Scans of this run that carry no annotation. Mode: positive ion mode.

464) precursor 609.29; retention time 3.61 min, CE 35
m/z	intensity (%)
593.38	3
592.27	3
591.32	2
578.18	8
577.22	22
449.16	22
448.15	100
436.14	13
398.23	15
397.20	77
396.44	12
395.20	26
368.13	7
366.22	2
365.22	13
242.14	2
236.27	6
195.20	13

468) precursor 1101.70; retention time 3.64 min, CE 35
m/z	intensity (%)
1084.60	7
1083.57	27
1043.39	39
892.35	15
891.33	5
859.39	4
834.21	6
745.36	4
666.23	8
665.26	100
647.30	20
632.30	5
607.36	9
536.21	4
504.26	3
486.19	9
485.31	12
339.24	4

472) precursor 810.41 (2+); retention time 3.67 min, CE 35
m/z	intensity (%)
1222.58	5
1221.52	6
1166.53	4
1165.52	10
1164.55	15
1066.44	5
1065.33	8
793.06	7
788.58	9
787.86	13
737.43	14
736.57	100
727.66	5
722.60	16
680.88	7
680.04	54
666.02	15
308.23	4

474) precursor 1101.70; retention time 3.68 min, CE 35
m/z	intensity (%)
1084.65	5
1083.53	25
1043.45	38
892.35	14
891.39	5
859.40	4
834.38	4
745.37	4
666.23	5
665.28	100
647.34	21
632.36	4
607.33	10
514.29	3
504.33	4
486.27	8
485.32	12
339.28	5

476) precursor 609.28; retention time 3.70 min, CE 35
m/z	intensity (%)
592.25	5
578.31	5
577.27	23
449.31	23
448.18	100
437.28	3
436.22	9
434.16	4
398.32	19
397.26	94
396.55	14
395.23	24
368.17	12
366.19	5
365.13	11
236.22	6
195.16	11
174.26	3

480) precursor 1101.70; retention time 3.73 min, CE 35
m/z	intensity (%)
1084.53	13
1083.57	19
1044.47	12
1043.46	49
892.19	11
834.52	6
746.30	5
666.25	27
665.24	100
648.39	7
647.42	26
607.34	8
504.19	6
486.65	6
486.05	7
485.32	10
357.14	8
339.13	7

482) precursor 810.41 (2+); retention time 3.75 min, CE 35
m/z	intensity (%)
1221.56	6
1166.58	3
1165.51	10
1164.64	17
1066.50	4
1065.42	8
994.40	4
793.50	8
788.55	11
787.84	8
780.34	4
737.46	15
736.56	100
728.08	5
722.54	12
681.42	3
680.16	51
666.05	15

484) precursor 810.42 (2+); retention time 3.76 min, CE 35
m/z	intensity (%)
1221.55	6
1166.64	4
1165.61	9
1164.53	16
1066.49	4
1065.47	7
794.09	3
793.18	7
788.54	9
787.83	10
737.59	16
736.56	100
727.82	6
723.53	3
722.59	13
680.91	9
680.06	55
666.00	16

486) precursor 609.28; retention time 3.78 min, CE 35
m/z	intensity (%)
592.23	4
578.32	6
577.30	20
449.30	21
448.21	96
436.15	15
434.38	3
404.11	2
398.33	19
397.13	100
395.29	32
368.18	15
366.18	3
365.16	16
363.21	3
236.12	7
224.25	3
195.13	12

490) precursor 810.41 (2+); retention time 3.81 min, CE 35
m/z	intensity (%)
1222.59	4
1221.53	6
1165.59	10
1164.58	16
1065.41	8
793.96	4
793.05	8
788.66	6
787.89	9
780.38	3
737.48	16
736.56	100
727.73	5
723.15	6
722.40	9
680.97	9
680.04	50
666.07	14

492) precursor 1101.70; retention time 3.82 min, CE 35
m/z	intensity (%)
1084.09	10
1083.26	15
1044.50	23
1043.62	55
970.45	17
892.61	11
859.19	9
835.06	7
700.15	7
666.40	21
665.78	40
665.04	100
647.22	26
632.45	10
598.59	6
486.14	8
485.24	23
339.13	9

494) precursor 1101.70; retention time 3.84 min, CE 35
m/z	intensity (%)
1084.72	12
1083.63	25
1044.43	6
1043.40	33
970.48	4
892.34	15
891.32	4
859.16	5
834.25	5
666.30	21
665.24	100
648.25	6
647.23	22
632.35	4
607.29	10
486.24	13
485.26	11
339.21	6

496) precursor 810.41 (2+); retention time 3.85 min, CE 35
m/z	intensity (%)
1222.51	5
1221.63	7
1166.58	7
1165.53	13
1164.54	15
1065.53	9
994.42	6
793.18	7
788.51	11
787.87	10
780.43	5
737.42	20
736.55	100
727.83	4
722.58	14
681.03	10
680.08	57
666.03	11

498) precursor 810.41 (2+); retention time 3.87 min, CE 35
m/z	intensity (%)
1222.57	5
1221.52	7
1165.54	12
1164.55	18
1066.38	4
1065.46	6
793.37	5
788.55	10
787.88	12
780.24	4
737.44	23
736.51	100
727.62	4
723.45	5
722.53	15
680.49	32
679.81	33
666.05	14

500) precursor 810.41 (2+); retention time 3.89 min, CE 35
m/z	intensity (%)
1222.61	7
1221.54	10
1165.51	17
1164.49	28
1066.49	7
1065.47	13
793.50	9
792.79	8
788.09	27
737.09	100
736.27	79
728.49	7
727.56	7
722.42	19
680.51	48
679.74	42
666.52	10
665.76	13

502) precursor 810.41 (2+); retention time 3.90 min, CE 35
m/z	intensity (%)
1222.71	9
1221.58	12
1166.56	7
1165.56	18
1164.58	22
1065.43	12
994.37	6
793.11	10
789.00	9
788.11	25
736.99	100
736.28	83
728.13	7
722.94	9
722.33	14
681.06	12
680.02	89
666.05	20

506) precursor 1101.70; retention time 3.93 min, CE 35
m/z	intensity (%)
1084.59	9
1083.58	25
1044.42	4
1043.41	35
892.38	14
891.43	4
834.39	4
745.28	4
666.26	13
665.25	100
648.36	6
647.28	20
632.27	4
607.31	9
504.23	4
486.22	9
485.26	11
339.30	4

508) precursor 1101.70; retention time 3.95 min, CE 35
m/z	intensity (%)
1084.76	13
1083.61	20
1044.46	10
1043.43	38
892.29	12
891.40	4
859.22	4
834.33	8
666.36	39
665.24	100
648.20	8
647.29	26
632.23	5
607.38	8
486.19	11
485.18	15
391.04	5
339.13	6

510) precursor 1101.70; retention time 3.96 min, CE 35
m/z	intensity (%)
1084.55	4
1083.52	26
1043.43	38
892.37	12
891.57	5
859.40	4
834.38	4
745.42	3
666.28	5
665.29	100
647.36	21
632.32	4
607.34	9
536.30	3
504.30	4
486.30	8
485.30	12
339.18	5

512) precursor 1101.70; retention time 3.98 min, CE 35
m/z	intensity (%)
1084.71	11
1083.63	21
1044.35	8
1043.36	25
892.35	15
891.37	5
834.29	4
745.20	4
666.22	28
665.24	100
648.29	5
647.24	19
632.36	4
607.28	7
504.26	4
486.22	11
485.20	11
339.16	7

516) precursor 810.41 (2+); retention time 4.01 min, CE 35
m/z	intensity (%)
1222.61	5
1221.56	8
1165.58	9
1164.52	15
1066.49	3
1065.39	8
994.58	4
793.50	8
788.94	4
788.09	15
737.54	14
736.59	100
728.66	4
723.55	3
722.63	15
681.01	8
680.03	44
666.06	13

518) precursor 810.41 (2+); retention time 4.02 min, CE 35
m/z	intensity (%)
1222.55	7
1221.54	10
1165.54	16
1164.49	29
1066.47	8
1065.46	12
994.38	6
793.24	10
788.08	28
780.39	6
737.03	89
736.30	100
727.71	8
723.09	12
722.41	15
680.98	11
680.09	85
666.10	23

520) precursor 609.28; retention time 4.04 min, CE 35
m/z	intensity (%)
592.23	4
591.15	3
578.31	8
577.19	20
449.29	25
448.17	100
436.19	13
413.32	2
398.27	18
397.20	83
396.44	12
395.16	31
368.17	9
366.33	3
365.36	11
236.20	6
224.14	2
195.24	13

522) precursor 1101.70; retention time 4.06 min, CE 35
m/z	intensity (%)
1084.60	13
1083.58	19
1044.49	10
1043.38	38
892.41	12
891.54	6
834.42	4
666.23	32
665.23	100
648.39	5
647.31	21
608.40	5
607.33	8
536.12	4
504.24	4
486.27	5
485.31	14
339.28	6

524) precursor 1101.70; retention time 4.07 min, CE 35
m/z	intensity (%)
1084.66	12
1083.50	20
1044.51	6
1043.46	33
892.34	12
891.55	7
859.44	4
745.33	3
666.37	21
665.28	100
648.33	6
647.22	19
632.27	4
607.25	9
504.17	4
486.31	9
485.26	13
339.27	5

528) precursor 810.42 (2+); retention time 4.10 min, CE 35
m/z	intensity (%)
1221.57	5
1166.47	4
1165.57	9
1164.58	19
1066.44	5
1065.47	7
995.48	4
994.48	5
793.18	5
788.92	4
788.05	12
737.47	15
736.58	100
722.66	9
680.51	25
679.82	31
666.60	6
665.90	8

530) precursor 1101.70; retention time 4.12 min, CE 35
m/z	intensity (%)
1084.67	4
1083.52	27
1043.40	39
892.43	13
891.70	6
859.31	4
834.34	4
745.38	3
666.27	5
665.29	100
647.32	22
632.38	5
607.37	10
504.34	4
486.32	8
485.34	13
391.20	3
339.22	5

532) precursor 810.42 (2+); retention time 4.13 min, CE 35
m/z	intensity (%)
1222.53	3
1221.55	6
1165.51	9
1164.55	16
1066.50	5
1065.49	7
793.35	10
788.04	14
780.43	3
737.40	12
736.56	100
728.03	3
723.36	5
722.55	14
680.99	8
680.04	51
666.89	3
666.05	14

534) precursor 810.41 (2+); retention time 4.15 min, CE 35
m/z	intensity (%)
1222.62	6
1221.58	7
1165.59	10
1164.56	19
1066.57	4
1065.54	7
994.50	4
793.19	8
788.57	10
787.89	9
737.49	15
736.54	100
728.10	5
722.66	12
680.50	28
679.78	32
665.99	15
308.23	3

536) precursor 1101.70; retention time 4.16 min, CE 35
m/z	intensity (%)
1084.64	10
1083.56	24
1044.50	6
1043.42	38
892.38	14
891.45	4
859.35	5
834.24	4
666.29	24
665.28	100
648.34	6
647.28	19
607.36	10
536.31	4
504.28	4
486.22	10
485.28	12
339.13	4

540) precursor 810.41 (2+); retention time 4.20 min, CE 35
m/z	intensity (%)
1222.56	5
1221.63	5
1166.61	4
1165.54	9
1164.56	14
1065.40	6
994.46	4
793.52	4
792.76	3
788.92	5
787.97	11
737.40	17
736.54	100
727.77	9
722.63	15
680.45	25
679.77	26
666.06	15

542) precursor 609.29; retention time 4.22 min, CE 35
m/z	intensity (%)
592.30	3
591.30	3
578.27	8
577.19	26
449.24	23
448.21	99
437.21	3
436.22	12
398.28	20
397.26	100
396.15	7
395.21	28
368.16	11
366.22	6
365.19	10
236.17	7
195.19	14
174.23	3

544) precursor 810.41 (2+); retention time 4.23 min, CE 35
m/z	intensity (%)
1222.55	4
1221.61	6
1165.56	10
1164.57	16
1066.54	4
1065.54	5
994.29	4
801.65	4
793.60	8
788.06	16
737.49	14
736.55	100
728.32	3
727.58	5
722.61	9
680.86	8
680.01	44
666.02	11

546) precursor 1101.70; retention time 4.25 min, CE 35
m/z	intensity (%)
1084.59	5
1083.56	25
1043.45	39
892.36	13
891.34	5
859.48	4
834.37	4
745.35	4
666.22	5
665.25	100
647.31	21
632.34	5
607.34	10
536.23	3
504.30	4
486.29	8
485.30	13
339.16	5

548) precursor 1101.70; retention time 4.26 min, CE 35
m/z	intensity (%)
1084.58	4
1083.57	26
1043.43	38
892.38	13
891.60	6
859.31	4
834.34	4
745.38	4
666.36	5
665.33	100
647.30	21
632.30	4
607.30	9
514.40	3
504.25	4
486.30	8
485.34	11
339.21	5

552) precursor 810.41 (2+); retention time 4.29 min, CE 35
m/z	intensity (%)
1222.52	5
1221.58	5
1166.65	4
1165.55	11
1164.54	17
1066.50	4
1065.53	7
994.43	3
793.60	8
789.01	4
788.13	22
737.46	15
736.53	100
727.51	3
722.67	16
680.96	10
679.99	54
665.99	15

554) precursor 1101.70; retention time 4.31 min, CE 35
m/z	intensity (%)
1084.52	12
1083.55	21
1044.41	11
1043.32	44
892.40	13
834.21	7
666.39	35
665.30	100
648.37	10
647.29	21
632.23	7
607.20	10
536.23	4
514.16	4
504.15	4
486.29	7
485.31	18
339.25	6

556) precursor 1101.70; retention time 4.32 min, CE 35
m/z	intensity (%)
1084.59	4
1083.56	25
1043.40	37
892.30	14
891.32	5
859.42	4
834.38	4
745.28	4
666.34	5
665.30	100
647.32	20
632.34	4
607.33	8
536.26	3
504.30	4
486.40	8
485.38	12
339.16	5

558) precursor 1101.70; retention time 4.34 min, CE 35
m/z	intensity (%)
1084.61	8
1083.58	24
1044.46	3
1043.38	36
892.40	15
891.42	4
834.42	3
745.35	4
666.33	14
665.25	100
648.36	6
647.32	21
632.40	4
607.32	9
504.27	4
486.24	9
485.26	14
339.21	5

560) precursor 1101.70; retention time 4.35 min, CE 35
m/z	intensity (%)
1084.65	11
1083.52	24
1044.44	5
1043.38	36
988.51	4
892.41	11
891.47	5
859.40	4
834.27	4
666.33	21
665.28	100
648.27	7
647.30	21
632.33	4
607.32	10
486.24	9
485.24	11
339.14	5

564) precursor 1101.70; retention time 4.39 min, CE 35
m/z	intensity (%)
1084.53	11
1083.49	22
1044.52	14
1043.36	41
892.48	11
859.32	8
834.05	5
666.34	35
665.27	100
648.29	8
647.29	22
632.46	5
608.30	6
607.18	13
536.27	5
514.09	5
486.40	6
485.47	19

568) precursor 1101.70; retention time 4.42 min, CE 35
m/z	intensity (%)
1084.58	4
1083.58	24
1043.43	38
892.39	10
891.65	7
859.36	4
834.38	4
745.34	3
666.27	4
665.30	100
647.30	21
632.36	4
607.34	9
536.25	3
504.30	4
486.31	7
485.35	11
339.21	5

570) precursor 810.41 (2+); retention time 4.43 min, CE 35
m/z	intensity (%)
1222.69	4
1221.60	6
1166.47	4
1165.51	7
1164.57	17
1066.46	4
1065.49	7
994.52	6
793.53	5
788.95	4
788.09	16
737.48	20
736.53	100
727.70	4
722.65	11
680.89	7
680.05	56
666.06	15

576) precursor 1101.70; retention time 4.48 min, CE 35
m/z	intensity (%)
1084.63	4
1083.57	25
1043.42	37
892.37	14
891.38	5
859.37	4
834.38	4
745.35	3
666.28	4
665.30	100
647.29	19
632.33	5
607.28	9
536.30	3
504.26	4
486.28	7
485.34	12
339.34	5

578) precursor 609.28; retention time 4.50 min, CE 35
m/z	intensity (%)
592.27	4
578.33	6
577.22	20
449.31	20
448.21	100
436.22	13
434.26	3
398.38	23
397.27	90
396.40	8
395.21	29
369.14	4
368.15	12
366.30	4
365.27	10
363.20	3
236.18	7
195.07	14

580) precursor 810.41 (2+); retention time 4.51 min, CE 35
m/z	intensity (%)
1222.51	7
1221.55	11
1166.46	5
1165.55	14
1164.55	26
1066.49	7
1065.43	12
994.44	6
793.61	12
788.95	8
788.06	29
737.06	75
736.33	100
727.83	10
722.65	23
680.50	45
679.79	48
666.00	23

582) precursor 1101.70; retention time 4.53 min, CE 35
m/z	intensity (%)
1084.60	10
1083.53	23
1044.46	6
1043.37	33
892.30	12
891.42	5
859.37	4
834.50	5
666.26	26
665.26	100
648.36	4
647.23	21
632.32	4
607.28	12
504.25	5
486.24	11
485.31	12
339.26	6

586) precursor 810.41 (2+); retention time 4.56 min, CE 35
m/z	intensity (%)
1222.57	5
1221.59	6
1165.53	11
1164.52	18
1065.53	8
994.33	4
793.70	7
792.87	4
788.91	4
788.04	16
737.44	16
736.55	100
723.06	9
722.37	8
680.89	10
680.04	53
666.51	7
665.75	9

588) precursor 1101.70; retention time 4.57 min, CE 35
m/z	intensity (%)
1084.60	12
1083.57	20
1044.41	9
1043.44	36
988.56	4
892.47	12
891.63	5
834.40	4
666.34	26
665.22	100
648.27	9
647.26	21
632.35	4
607.25	11
504.19	4
486.39	8
485.34	13
339.24	4

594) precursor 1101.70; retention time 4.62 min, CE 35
m/z	intensity (%)
1084.65	4
1083.52	24
1043.43	38
892.35	14
891.42	5
859.36	4
834.45	4
745.36	4
666.27	4
665.32	100
647.33	20
632.37	4
607.35	9
536.34	3
504.33	4
486.26	8
485.32	12
339.23	5

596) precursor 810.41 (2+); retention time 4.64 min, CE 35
m/z	intensity (%)
1222.57	8
1221.63	12
1165.53	14
1164.55	29
1066.56	8
1065.42	12
793.47	10
788.76	11
788.12	32
737.88	6
737.02	90
736.35	100
727.31	6
722.64	25
680.86	12
680.00	97
666.18	23
456.26	5

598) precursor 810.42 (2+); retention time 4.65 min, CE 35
m/z	intensity (%)
1222.67	4
1221.60	6
1165.54	12
1164.49	17
1065.41	8
794.15	4
793.15	6
788.13	16
780.41	4
737.50	17
736.53	100
723.47	5
722.56	14
681.08	9
680.38	21
679.76	31
666.46	7
665.74	7

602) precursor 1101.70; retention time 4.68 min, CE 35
m/z	intensity (%)
1084.69	9
1083.57	23
1044.39	6
1043.40	31
988.54	3
892.37	14
834.13	5
666.33	25
665.25	100
648.36	5
647.27	20
632.22	5
607.23	7
504.44	4
486.22	12
485.28	11
391.26	3
339.24	5

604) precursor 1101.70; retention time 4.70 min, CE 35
m/z	intensity (%)
1084.56	4
1083.56	26
1043.37	39
892.39	14
891.62	5
859.32	4
834.33	4
745.34	4
666.35	5
665.27	100
647.34	21
632.38	5
607.35	10
536.31	3
504.28	4
486.32	9
485.36	13
339.32	5

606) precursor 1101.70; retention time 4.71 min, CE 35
m/z	intensity (%)
1084.67	5
1083.55	26
1043.41	39
892.38	13
891.54	7
859.32	4
834.39	3
745.31	4
666.27	4
665.31	100
647.26	21
632.31	5
607.29	9
536.35	3
504.25	4
486.30	9
485.28	12
339.24	5

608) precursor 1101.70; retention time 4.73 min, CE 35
m/z	intensity (%)
1084.60	7
1083.53	25
1055.50	4
1044.38	13
1043.35	42
970.27	5
892.29	16
891.48	7
834.20	13
666.31	38
665.27	100
648.37	6
647.24	23
607.24	16
486.23	10
485.31	16
372.13	5
339.23	6

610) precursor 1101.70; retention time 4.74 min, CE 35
m/z	intensity (%)
1084.56	8
1083.55	27
1043.42	39
892.31	15
891.33	4
859.40	4
834.39	4
745.35	4
666.23	9
665.30	100
647.28	21
632.29	5
607.27	10
536.35	3
504.24	4
486.32	9
485.31	13
339.29	5

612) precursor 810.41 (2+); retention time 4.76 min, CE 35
m/z	intensity (%)
1222.59	4
1221.59	4
1165.64	10
1164.57	17
1066.65	5
1065.46	8
793.68	8
792.68	3
789.01	4
788.04	16
737.52	14
736.56	100
723.46	3
722.61	11
680.49	30
679.74	29
666.02	16
538.38	3

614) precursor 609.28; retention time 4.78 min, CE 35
m/z	intensity (%)
592.20	3
591.25	3
578.28	7
577.24	22
449.20	23
448.23	100
436.21	12
434.15	3
398.24	19
397.28	94
396.53	12
395.25	29
368.22	10
366.22	4
365.21	12
363.22	3
236.18	7
195.16	13

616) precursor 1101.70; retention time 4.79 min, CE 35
m/z	intensity (%)
1084.60	4
1083.51	24
1043.37	35
892.38	14
891.42	5
859.35	4
834.34	4
745.35	4
666.28	6
665.28	100
647.37	21
632.38	4
607.34	9
536.30	3
504.30	3
486.31	8
485.35	13
339.22	5

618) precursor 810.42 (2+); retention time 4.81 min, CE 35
m/z	intensity (%)
1222.72	5
1221.64	14
1166.56	6
1165.57	13
1164.50	22
1066.59	6
1065.47	14
793.18	11
788.14	28
737.03	73
736.33	100
728.20	7
727.52	5
722.93	8
722.28	13
681.05	17
680.09	73
666.09	23

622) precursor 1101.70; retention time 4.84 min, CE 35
m/z	intensity (%)
1084.71	11
1083.55	24
1044.44	7
1043.44	35
892.39	11
891.52	6
859.45	4
745.45	5
666.27	19
665.29	100
648.29	6
647.23	21
632.29	4
607.29	9
504.19	6
486.29	11
485.29	11
339.14	6

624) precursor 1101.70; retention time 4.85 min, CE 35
m/z	intensity (%)
1084.67	15
1083.54	30
1044.55	10
1043.45	35
893.47	4
892.35	14
891.37	4
859.46	4
745.34	5
666.29	28
665.23	100
648.32	6
647.27	21
607.30	11
504.23	6
486.26	11
485.28	15
339.18	6

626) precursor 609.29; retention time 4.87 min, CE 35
m/z	intensity (%)
592.20	3
578.28	8
577.21	19
449.12	21
448.16	100
437.17	5
436.21	14
434.26	3
398.28	19
397.18	85
396.17	8
395.23	29
368.20	9
366.19	4
365.28	9
336.18	3
236.30	9
195.15	16

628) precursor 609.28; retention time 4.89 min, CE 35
m/z	intensity (%)
592.27	4
591.24	4
578.28	8
577.25	23
449.15	19
448.14	100
436.18	12
398.29	20
397.23	79
396.43	9
395.19	23
369.09	2
368.12	10
366.27	4
365.14	10
348.25	3
236.15	6
195.05	13

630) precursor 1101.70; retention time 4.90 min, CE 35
m/z	intensity (%)
1084.58	4
1083.58	25
1043.41	38
892.43	12
891.62	8
859.35	4
834.34	4
745.40	3
666.30	5
665.33	100
647.33	21
632.34	5
607.37	10
536.33	3
504.24	4
486.31	8
485.35	12
339.27	5

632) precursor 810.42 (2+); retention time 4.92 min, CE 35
m/z	intensity (%)
1222.59	5
1221.63	5
1165.64	13
1164.45	20
1066.55	4
1065.53	6
793.18	4
788.65	8
787.85	11
780.41	4
737.59	16
736.53	100
723.68	4
722.56	16
681.07	11
680.03	56
666.97	5
666.07	18

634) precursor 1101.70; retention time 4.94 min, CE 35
m/z	intensity (%)
1084.63	7
1083.65	20
1083.01	5
1079.64	6
1044.42	9
1043.34	35
892.45	13
891.61	14
834.38	6
666.18	24
665.25	100
647.30	12
607.29	8
514.14	15
508.44	7
486.18	12
372.37	6
339.25	5

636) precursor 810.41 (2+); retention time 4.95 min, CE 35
m/z	intensity (%)
1222.54	4
1221.58	7
1165.52	9
1164.48	16
1066.56	4
1065.52	7
994.39	4
793.50	7
788.95	3
788.15	16
737.43	14
736.59	100
727.79	5
723.04	9
722.40	7
680.92	10
680.05	53
666.07	13

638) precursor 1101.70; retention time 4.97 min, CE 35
m/z	intensity (%)
1084.62	10
1083.50	22
1044.61	12
1043.20	11
892.34	16
891.56	11
834.09	7
666.34	33
665.29	100
648.10	14
647.05	13
607.08	11
598.41	6
485.99	6
485.20	6
356.98	11
340.36	8
339.41	5

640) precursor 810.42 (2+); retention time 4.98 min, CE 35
m/z	intensity (%)
1222.58	5
1221.54	7
1165.57	11
1164.55	16
1066.46	4
1065.48	8
994.49	4
793.96	4
793.20	8
788.11	18
737.43	14
736.57	100
728.40	3
727.57	4
722.62	14
680.99	7
680.10	59
666.10	15

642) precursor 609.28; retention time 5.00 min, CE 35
m/z	intensity (%)
592.30	5
578.25	10
577.20	23
449.29	21
448.20	100
436.12	15
398.26	22
397.10	92
395.21	31
369.24	3
368.21	9
367.59	2
366.30	5
365.25	13
363.44	3
236.21	5
195.19	11
174.23	3

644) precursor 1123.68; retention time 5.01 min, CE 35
m/z	intensity (%)
1106.68	15
1105.59	24
1095.73	3
1067.58	5
1066.60	59
1065.58	100
1038.61	2
1037.66	4
995.71	4
994.56	7
863.44	2

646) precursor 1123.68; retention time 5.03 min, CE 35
m/z	intensity (%)
1106.71	16
1105.67	27
1095.74	4
1067.65	5
1066.63	66
1065.64	100
1038.66	3
1037.61	3
995.58	5
994.59	7
863.56	3

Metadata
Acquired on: LTQ-FT (Thermo Fisher Scientific)
This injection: blank or medium control
Study: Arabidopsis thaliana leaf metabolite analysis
